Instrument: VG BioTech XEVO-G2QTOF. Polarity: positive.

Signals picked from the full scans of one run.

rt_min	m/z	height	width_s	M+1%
10.58	538.448	7.0e2	3	31
10.58	90.506	6.8e2	8	-
10.58	475.374	5.7e2	2	30
10.58	510.414	2.0e2	5	-
10.58	579.277	3.1e2	2	-
10.58	531.343	2.3e2	4	-
10.58	143.957	1.3e2	5	-
10.59	475.380	6.0e2	4	45
10.59	493.395	4.4e2	1	39
10.59	532.342	2.1e2	2	-
10.59	515.373	1.8e2	1	-
10.59	91.504	2.6e2	2	-
10.59	160.980	1.6e2	3	-
10.59	130.053	1.5e2	1	-
10.60	223.985	4.4e2	2	-
10.60	163.035	2.7e2	3	-
10.60	255.209	1.4e2	3	-
10.60	457.359	2.4e2	3	-
10.60	149.932	2.3e2	4	-
10.60	449.327	2.0e2	2	-
10.60	169.085	2.0e2	3	-
10.60	431.311	1.8e2	3	-
10.60	179.997	1.3e2	3	-
10.60	281.251	1.3e2	3	-
10.60	475.368	2.3e2	3	-
10.60	156.992	2.3e2	2	-
10.60	579.295	1.9e2	4	-
10.60	475.389	1.7e2	4	-
10.60	314.278	1.6e2	3	-
10.60	131.537	1.3e2	3	-
10.61	622.232	2.4e2	3	-
10.61	121.067	1.8e2	6	-
10.61	265.248	1.4e2	3	-
10.63	623.245	5.9e2	3	38
10.63	655.283	1.3e2	2	-
10.64	255.234	2.5e2	5	-
10.64	85.077	2.1e2	3	-
10.64	512.375	2.0e2	3	-
10.64	281.244	1.4e2	5	-
10.64	267.265	2.6e2	5	-
